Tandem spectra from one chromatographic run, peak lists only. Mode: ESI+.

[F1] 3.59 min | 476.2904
357.9596 32
372.0530 35
420.9280 32
441.0563 59
458.0095 71
459.1062 999
459.7995 118
460.0510 170

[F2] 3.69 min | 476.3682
265.9584 102
266.9906 148
303.8955 148
363.0840 264
370.9909 373
402.0267 132
414.9594 110
415.9592 440
416.3993 139
418.3340 122
418.7765 229
440.0914 440
441.0254 139
445.9597 129
453.7910 218
454.1844 991
457.2400 99
457.9283 396
458.8660 682
459.0862 999
459.9997 439
474.3029 197

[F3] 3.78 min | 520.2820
176.8260 39
208.1783 59
264.9755 42
281.0531 40
408.9622 34
411.8969 36
444.1088 52
445.2294 40
459.0868 35
482.1469 33
487.9904 43
497.1157 55
500.2282 131
501.1508 37
502.1683 36
503.1008 999
504.0267 282

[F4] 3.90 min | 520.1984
268.9587 89
313.9898 88
336.0560 178
337.2417 189
339.9907 96
355.8653 167
356.8235 113
430.2908 91
430.8925 110
470.0534 204
474.7969 148
475.8975 116
490.5230 114
491.3405 126
494.3980 133
499.6786 313
500.2094 456
501.1445 541
501.8670 214
502.4627 122
503.1763 999
504.1488 731

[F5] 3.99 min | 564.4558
177.0216 76
298.9280 105
303.8967 78
309.1159 89
330.2724 72
349.8969 104
361.8345 189
375.7306 122
397.8977 84
419.8107 81
439.7417 219
442.3346 98
450.9623 99
488.1166 84
499.0847 116
499.9493 80
503.2829 87
534.0225 70
545.9249 98
547.2089 999
548.2279 411
553.6625 126

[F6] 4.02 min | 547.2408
223.8668 383
250.0220 135
283.1480 227
294.0215 155
355.8041 176
366.7715 191
392.7094 140
406.8655 172
409.9909 263
441.8655 233
472.1316 288
475.0316 198
490.0163 345
503.2410 230
512.7091 192
515.3674 233
515.9904 181
517.0540 359
527.0884 187
527.6176 176
528.2528 999
537.6157 472

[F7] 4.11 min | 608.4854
224.9280 174
307.0216 87
310.0847 167
407.1167 98
429.0532 109
436.0015 112
443.1159 192
468.7777 189
475.9658 99
476.2470 82
478.9607 86
481.8399 77
512.7413 140
524.0217 107
530.8730 121
549.2725 377
552.0671 137
588.9293 164
591.2476 999
591.4037 111
591.6975 91
592.1930 179

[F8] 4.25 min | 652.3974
238.9972 141
332.9283 180
336.1466 131
351.7740 125
393.2405 154
441.2442 108
456.7730 112
465.9905 143
479.8342 133
497.8083 308
518.0022 197
561.9059 221
570.3511 173
578.1469 154
579.2214 170
589.6776 104
592.3657 148
617.2096 146
632.2430 111
632.7409 99
635.3110 999
636.2348 327

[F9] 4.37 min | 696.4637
306.8989 555
308.8983 356
361.9904 313
411.2718 362
439.7792 607
452.8668 626
485.9917 309
536.0682 528
544.1031 309
553.0845 404
604.4917 307
614.1245 337
631.2056 739
657.8669 418
658.1346 608
662.2095 427
663.3353 518
677.0590 307
678.2297 343
679.2393 999
680.2758 428
681.3441 304

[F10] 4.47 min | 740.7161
393.9281 243
408.8967 204
451.8970 220
477.1156 301
493.8033 237
495.9919 342
664.7724 181
665.0566 268
677.8972 209
693.0543 198
696.2716 179
703.0222 231
704.4931 176
706.4605 396
708.0840 155
720.0272 156
720.2463 160
721.3440 326
722.1160 304
722.5500 151
723.3485 999
738.3982 346

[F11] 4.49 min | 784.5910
490.9291 239
515.1467 426
531.9052 262
560.1163 236
624.1786 224
639.0650 235
673.4325 377
701.0059 269
708.2095 391
710.2095 406
719.3031 240
734.6166 257
735.9606 283
737.4707 229
748.0757 395
749.3978 399
754.8997 263
757.8968 316
763.6909 272
764.4718 596
767.3504 999
768.4565 698

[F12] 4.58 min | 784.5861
281.7719 857
366.9905 575
377.9908 491
422.3344 738
441.9283 781
500.4347 475
508.9283 736
511.7407 521
528.0845 612
572.5247 460
581.0842 553
587.9915 999
604.2094 784
622.3658 548
649.8655 665
669.7215 817
677.8967 738
722.2285 648
756.2095 541
764.0795 457
766.1503 593
768.2717 859

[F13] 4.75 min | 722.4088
396.0536 77
414.1428 377
414.2267 65
415.1623 117
416.1781 89
477.8031 84
492.0844 93
574.2650 224
576.2535 999
576.4213 133
577.3541 339
586.4534 83
639.2092 123
641.4917 73
652.1493 71
661.3659 77
664.2096 65
684.1561 90
702.1215 90
704.1015 93
706.3966 75
720.4071 296

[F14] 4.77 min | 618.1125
268.9282 460
296.9422 599
321.9905 425
324.8967 569
363.2145 385
400.8028 453
405.1805 603
422.1157 537
480.8708 515
486.0192 604
488.1036 440
490.2101 594
498.0529 430
529.2411 424
559.8889 999
588.2197 434
589.9281 663
591.2417 491
598.3657 395
599.1561 653
603.0859 510
612.7425 598

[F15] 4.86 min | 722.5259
412.9600 31
414.1754 368
415.2118 80
454.7720 31
574.8039 33
576.3384 999
577.2904 386
603.9906 33
614.1154 44
625.4594 65
633.0045 44
676.0648 35
684.5944 42
686.3342 41
703.0623 110
704.0049 45
706.6172 42

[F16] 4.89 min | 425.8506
139.0841 170
149.9904 170
151.0545 181
161.8655 151
205.0317 146
228.9427 361
247.0547 290
251.9017 192
271.1181 206
292.8342 160
300.0318 296
318.0320 618
319.0158 321
370.8976 173
380.3682 163
387.8970 152
390.1225 311
390.9901 238
393.9283 211
398.9907 156
405.8383 153
408.0175 999

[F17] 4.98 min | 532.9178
251.0332 100
269.9598 48
339.9904 47
353.9593 55
357.8654 34
395.8992 48
399.9905 58
407.8343 52
428.2093 50
431.4432 126
431.9933 999
432.9876 335
433.1382 83
442.0853 39
461.7719 53
471.9708 41
475.0840 48
483.1786 45
494.0859 53
499.9054 52
513.1495 42
516.2826 60

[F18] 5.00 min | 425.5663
191.0844 556
209.9592 458
247.0157 518
253.9594 299
266.1151 256
269.8658 586
289.9300 299
299.9749 999
315.0844 422
318.0166 459
337.9957 682
365.0588 262
372.0244 279
372.8967 619
379.1544 257
390.0222 333
390.8347 600
393.9283 266
398.0528 320
406.1153 260
407.1688 841
408.1383 699

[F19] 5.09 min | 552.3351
235.9280 271
249.7622 241
249.9680 524
250.9980 252
268.0530 305
286.0218 310
338.0217 252
391.0218 294
402.0966 307
417.0876 301
417.9408 684
418.9236 346
420.0365 696
449.9286 235
465.0390 295
493.0615 289
507.2091 245
518.7727 296
527.8656 247
532.2625 403
534.0027 999
535.1002 445

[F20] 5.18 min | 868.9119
380.1521 47
398.1880 577
399.1855 216
560.2426 37
706.4634 995
707.4302 350
708.4122 102
722.4464 999
723.4244 369
724.4499 88

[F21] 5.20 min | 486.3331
139.0461 51
153.0445 50
171.9990 45
184.0590 501
185.1185 53
194.0273 51
194.9766 62
196.0347 200
197.0198 48
210.0564 107
230.0326 88
252.0314 331
253.1043 34
270.0523 949
271.0035 97
340.0385 42
368.0714 180
369.0965 56
370.0987 335
371.0732 66
386.0870 999
387.0439 161

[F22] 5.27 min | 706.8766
398.1495 262
398.2920 43
399.1131 72
560.3054 999
561.3076 301
562.3657 56

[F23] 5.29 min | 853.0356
398.0888 116
398.2483 45
399.1189 42
706.4296 999
707.4362 418
708.4312 89

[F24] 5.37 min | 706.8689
380.2311 51
398.1686 364
399.1466 78
560.3313 999
561.3242 354
562.3169 71

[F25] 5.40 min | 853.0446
380.2578 35
398.2096 235
399.3191 39
453.3970 42
481.7098 40
559.8969 49
704.4913 34
706.4406 999
707.4506 337
708.4479 81
719.4598 41
748.3549 43
754.3654 53
779.6537 38
814.8970 32
817.2101 74
850.5459 113

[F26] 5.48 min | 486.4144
171.9812 46
184.0937 200
196.0549 34
252.0381 73
270.0506 124
368.0813 183
370.0851 38
386.0708 999
387.0742 184

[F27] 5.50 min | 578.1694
239.9038 432
250.9593 335
277.0494 309
294.0217 480
335.8659 323
362.9481 433
381.7758 454
443.9905 411
445.1141 368
451.0840 315
451.7079 474
452.1479 410
490.0539 315
509.7105 326
515.0881 317
533.5552 819
542.1379 319
546.6168 459
557.9775 355
560.0991 999
561.4904 385
576.0533 604

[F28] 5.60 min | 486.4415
172.0302 44
184.0830 195
212.0602 31
215.0373 34
251.9627 82
270.0379 93
328.1267 40
368.0248 252
369.1041 91
386.0692 999
387.0792 182

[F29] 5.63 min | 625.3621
277.9592 118
289.9592 81
316.9076 86
323.9888 101
335.2094 189
361.9129 95
382.0079 129
416.0213 96
437.9932 91
459.8342 91
461.9943 160
484.0241 94
487.9675 999
489.0462 277
490.0528 98
503.5217 102
507.9267 95
551.9227 82
590.0503 134
605.1125 170
606.2766 392
607.1477 117

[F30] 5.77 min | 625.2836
321.9258 212
339.0118 208
369.1471 169
405.7764 178
473.0854 161
487.9668 340
506.8029 209
507.9852 331
509.9958 258
511.0221 383
512.0471 246
533.0847 158
541.1110 159
542.9915 162
564.0846 321
587.0529 190
590.0269 263
599.8673 169
606.2175 999
607.1457 380
608.1441 380
617.1469 466

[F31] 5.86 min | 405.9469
120.9595 307
157.1140 230
165.1763 303
173.0217 685
233.9586 368
248.8031 647
293.9281 410
307.1154 657
307.7404 378
322.7708 305
336.0222 814
357.9903 791
359.0256 897
366.3962 306
374.9588 489
376.8324 207
378.9896 319
386.0212 198
386.9135 595
388.0529 999
402.3123 235
403.9600 351

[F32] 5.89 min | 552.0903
201.8280 95
294.9280 155
347.7551 115
354.8970 137
379.0216 110
389.8412 120
399.9869 166
426.9907 110
433.8810 194
435.9349 307
442.8656 92
463.9022 94
487.1715 99
489.8655 142
491.0527 163
516.2651 125
518.0217 163
532.0088 283
533.1561 114
534.0835 999
535.1515 434
537.5051 102

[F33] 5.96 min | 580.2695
236.9938 91
256.9942 141
259.0029 79
268.0513 80
284.7155 42
284.9878 168
312.9113 35
330.8853 38
393.9405 43
437.9796 180
439.0477 41
445.9901 35
448.0517 78
449.0436 40
463.9406 87
464.8289 86
464.9998 42
466.0215 999
467.0197 168
544.1550 46
560.2227 65
562.1125 81

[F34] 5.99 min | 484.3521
161.9704 250
179.9423 244
181.0743 191
249.9930 87
330.9201 106
348.9769 227
365.9417 158
366.9607 153
384.0229 999
385.0760 432
387.7413 74
440.0195 238
446.0702 71
447.0071 73
463.9966 602
464.8722 169
465.0550 247
465.2274 89
466.0293 208
466.2719 78
466.9234 80
467.1497 82

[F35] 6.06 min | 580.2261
258.9515 209
267.9650 175
285.0579 123
386.9512 121
402.0200 130
403.8115 131
446.0318 133
447.9093 126
458.0056 244
459.9544 117
461.9828 158
463.7362 193
464.0498 207
465.0140 302
465.9913 999
467.0032 251
475.9471 801
476.9346 551
507.1752 172
519.9863 221
534.1018 150
562.1236 146

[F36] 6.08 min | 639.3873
328.9532 82
330.9710 999
331.3774 76
331.9698 130
347.8032 63
411.9936 68
432.0254 64
436.8631 64
449.1482 65
458.9355 71
472.9290 133
507.9489 88
525.5231 65
526.0781 78
564.3345 75
579.0419 83
595.2548 65
602.2717 86
619.2590 103
620.1954 168
621.3337 160
622.2156 146

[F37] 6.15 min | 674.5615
234.9519 116
347.0087 765
348.0073 210
348.9965 999
349.9777 82

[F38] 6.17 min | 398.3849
127.9894 190
130.1156 266
133.1407 476
141.0214 355
141.9933 220
143.0632 362
145.0279 265
147.0502 251
149.9746 434
157.0379 430
157.9904 250
159.0010 362
174.9780 191
184.9617 321
253.0965 503
270.9592 184
327.1231 999
379.8890 286
380.1102 199
381.2488 209
381.9525 434
383.2206 641

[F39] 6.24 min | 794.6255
225.0244 78
356.9514 33
471.1463 115
555.2479 454
556.2274 38
572.5157 45
573.2111 999
574.2046 270
757.8399 52
758.3792 465
759.1184 56
759.3791 72
776.0927 43
776.5075 37
777.2233 43
777.5070 43

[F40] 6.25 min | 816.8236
365.0394 56
412.0462 245
413.0391 59
427.0680 92
551.2540 35
574.1630 47
582.2405 86
583.2471 52
613.2590 122
614.3527 42
636.3594 55
654.3324 999
655.3021 330
656.2625 71
672.3146 86
673.3461 34
714.3467 65
754.3906 462
755.4177 179
756.3519 109

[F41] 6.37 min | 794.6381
225.0247 67
410.0633 42
423.9127 155
471.1072 56
512.0601 100
537.2252 46
541.9701 42
555.2518 439
556.3162 71
572.5620 36
573.2039 999
574.2575 257
663.3040 38
758.3370 742
759.2744 127
773.2122 37
774.1765 34
775.4102 62
775.7908 48
776.1400 75
776.4021 42
777.1823 45

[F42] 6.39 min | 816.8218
265.0481 51
371.0121 41
412.0293 209
413.0917 43
427.0668 71
451.1256 45
512.1328 40
551.2967 41
568.2018 72
574.1667 54
613.2537 83
614.3024 43
654.3203 999
655.2889 400
656.3325 65
672.3546 75
696.3915 89
704.4561 59
714.3058 43
754.4001 454
755.4074 166
756.3721 91

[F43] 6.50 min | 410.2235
121.1150 152
133.8964 163
230.9281 203
232.9594 189
287.9905 258
296.8969 220
322.9281 335
324.9276 147
334.7113 351
351.1154 227
368.0542 195
373.0810 285
384.7937 176
389.8272 428
390.7433 533
390.9542 519
391.0498 178
392.0916 999
392.7571 233
393.1164 776
393.8032 209
394.8917 672

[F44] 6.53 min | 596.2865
252.9290 240
283.8467 352
288.8967 333
292.9572 304
324.9595 188
328.9200 221
400.0218 192
423.9114 291
448.0230 219
454.0573 242
455.8991 364
475.1790 288
528.9559 192
542.2434 217
547.1035 250
550.0746 232
557.8639 223
558.0815 526
560.1575 450
576.1603 999
576.9792 401
577.9950 419

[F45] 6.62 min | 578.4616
218.0843 398
273.9732 478
290.9280 390
445.7419 545
446.8967 412
462.0074 536
464.8038 351
465.8030 354
487.9911 378
492.0611 543
503.8736 442
504.9075 355
519.9988 361
532.8767 594
534.0861 572
537.0841 358
541.7485 379
557.9989 999
558.2242 605
559.1334 650
560.0649 546
561.1300 437

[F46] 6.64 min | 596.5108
336.8812 305
350.0538 493
363.8716 307
384.0146 450
397.1028 654
398.0535 321
415.1360 501
432.1808 366
468.9540 482
478.1390 585
478.9736 332
519.9877 322
550.8119 458
551.0519 356
563.0530 352
576.0664 999
576.8143 433
577.0310 470
577.2087 311
578.0303 469
578.2733 930
579.1930 722

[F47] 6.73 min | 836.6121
411.0605 30
466.0217 36
519.2353 53
536.8992 58
537.2428 55
554.2139 42
554.8420 68
555.1831 999
556.1040 89
572.8535 71
573.2069 145
629.1794 78
739.0580 51
758.3370 245
804.1769 40
818.4735 32

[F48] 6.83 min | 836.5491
245.9790 721
405.0222 216
555.1549 999
573.2252 279
580.0272 705
580.9979 415
581.1556 404
583.0570 275
652.3651 249
746.3812 199
758.3835 300
775.9918 236
792.1171 329
800.3603 469
803.1780 199
815.5000 203
816.1356 664
816.4295 300
816.6670 315
817.0205 830
817.2776 250
818.3740 332

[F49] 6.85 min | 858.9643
454.1083 206
455.0233 62
549.1211 53
613.2746 123
616.1963 82
620.1351 103
621.0237 50
696.3205 999
697.3588 359
698.3028 66
714.2726 77
715.4354 72
756.4307 58
760.3342 115
796.4461 463
797.4024 173
798.3945 622
799.3752 269
839.1437 81
840.2390 60
840.4891 56
841.3373 80

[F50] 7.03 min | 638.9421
196.0218 130
289.1319 210
291.1479 277
329.9838 288
331.0165 999
331.9594 153
334.9679 135
371.0364 217
390.9218 113
426.0453 149
470.9385 168
472.2407 180
520.9611 148
532.4904 150
551.9124 150
577.1056 125
598.7097 120
600.9600 160
619.2454 281
620.1954 397
621.2098 161
622.3120 266

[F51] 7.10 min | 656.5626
322.9593 107
346.9798 349
349.0489 112
391.0067 129
402.1875 120
403.2148 117
436.8655 121
463.8346 110
529.0090 165
544.1967 108
567.2222 123
569.1182 100
575.0140 111
610.2540 114
611.0856 100
622.9085 120
636.1699 459
636.3286 236
637.2118 763
638.2009 755
639.1777 999
639.4104 150

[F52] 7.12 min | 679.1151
315.0532 127
348.0073 263
351.0616 205
422.9600 181
424.0480 138
425.0228 159
435.9726 186
564.0165 188
570.1472 163
632.1400 154
641.0967 389
642.1472 203
655.4065 208
657.3652 131
659.1805 999
659.3451 141
660.1810 594
660.3558 165
660.7449 177
661.2358 566
662.2759 161
665.4594 132

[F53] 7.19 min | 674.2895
320.9378 383
411.9409 364
428.0221 425
470.0529 352
503.3351 585
511.8059 370
540.1638 471
541.6789 363
556.2098 377
567.4595 421
601.1351 567
602.1681 389
615.0207 880
636.4059 561
636.8981 352
639.0917 372
654.0459 528
654.2867 725
655.2905 597
656.2590 999
657.2852 518
658.1905 571

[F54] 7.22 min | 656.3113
307.2411 409
331.1407 491
407.1812 436
425.9906 523
468.9082 376
482.0829 387
483.8657 430
485.2029 440
522.0624 404
527.8715 350
550.0270 493
574.9047 841
591.8661 761
597.0859 434
601.2092 392
611.2407 594
620.0729 475
636.1792 999
636.8497 375
637.2903 862
638.2139 614
639.2154 792

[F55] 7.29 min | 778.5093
402.0064 102
433.9600 115
452.9457 108
463.9566 113
465.9507 122
466.2464 108
468.8166 109
557.2246 999
593.1129 116
662.3629 105
675.3279 135
694.1678 212
695.3171 112
696.2444 223
717.4080 115
740.2147 183
741.2706 250
742.0189 107
758.2802 445
759.2423 371
759.9221 131
760.3559 431

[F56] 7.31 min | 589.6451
277.1193 64
293.1135 66
381.1534 45
399.2252 46
413.2392 138
414.2333 49
417.1611 132
427.2384 82
429.2344 63
431.2124 321
432.2115 81
435.1310 267
436.2078 52
445.2054 120
449.1632 72
477.1689 56
517.3302 74
535.3403 93
553.3376 271
554.3346 65
571.3842 999
572.3777 283

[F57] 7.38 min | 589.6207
214.9621 445
265.0684 247
277.0621 272
284.9738 289
289.0449 214
305.9906 400
346.0848 240
348.8967 281
393.0275 312
411.1309 307
431.2018 536
436.2720 329
475.1497 330
490.1764 411
530.2736 268
553.4312 322
561.1495 210
568.1160 214
569.1719 999
570.2039 268
571.1982 917
572.1472 453

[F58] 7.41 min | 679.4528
331.0718 154
347.9413 177
348.9888 399
349.9247 251
350.9408 367
352.9655 343
353.8340 221
367.9371 214
386.8259 170
407.0824 210
565.1744 476
600.4618 265
634.2446 169
642.1680 601
642.3611 164
643.1630 303
644.2723 263
658.5045 410
659.2537 999
660.2352 596
661.2198 851
662.2268 291

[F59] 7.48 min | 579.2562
190.9014 429
252.9060 246
287.0325 195
288.9002 551
289.9284 763
318.9270 999
346.9179 295
366.8802 241
394.9169 319
399.0797 500
417.1084 254
446.1233 218
466.0905 331
498.1331 220
521.0453 562
544.2526 281
559.1550 466
559.7864 329
560.1177 217
561.1884 359
561.8542 238
562.0916 696

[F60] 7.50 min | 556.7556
208.9283 188
211.8808 106
222.9521 255
266.9395 323
267.8606 116
290.9227 166
306.8113 119
324.9175 188
327.0105 266
342.9782 407
350.8908 111
520.5885 199
520.9553 999
522.1782 119
536.1804 138
536.6207 175
537.1002 214
538.2346 115
538.7485 316
539.0007 238
539.2443 211
540.1187 116

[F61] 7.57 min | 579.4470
233.9819 555
273.9593 303
288.9482 999
318.8920 853
351.1107 407
352.7095 443
362.8941 294
366.9772 563
398.2404 295
435.0663 376
450.0842 276
452.0615 365
517.0229 378
521.0414 632
522.1483 440
544.1877 465
559.2456 807
560.0674 709
561.1746 633
562.0593 824
563.0782 276
563.3103 289

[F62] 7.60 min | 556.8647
222.8734 396
251.0001 240
283.9971 225
295.0541 366
308.8828 602
327.2665 227
342.8540 276
350.7724 282
358.8361 203
363.9907 234
402.0842 207
449.8658 199
479.1080 182
514.1610 217
520.6515 207
520.9321 911
522.0383 274
536.6144 240
536.9791 452
538.1140 562
538.8770 999
540.0444 576

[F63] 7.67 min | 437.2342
187.0219 100
211.0043 88
228.9575 96
247.9294 113
274.9933 999
276.0292 307
286.8380 116
293.0148 330
293.9861 101
302.9644 889
303.9064 109
304.0878 100
360.9857 160
373.0840 92
376.1541 104
377.0082 99
396.8653 121
400.6556 110
401.1094 161
418.9162 891
419.0596 190
419.9185 274

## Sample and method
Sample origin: Fungi
Instrument: amaZon X
Preparation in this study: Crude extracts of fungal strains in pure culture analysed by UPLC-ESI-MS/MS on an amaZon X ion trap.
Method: UPLC-ESI-MS/MS, amaZon X
Material: crude extract of pure fungal culture
Setting: root endosphere isolate
Project: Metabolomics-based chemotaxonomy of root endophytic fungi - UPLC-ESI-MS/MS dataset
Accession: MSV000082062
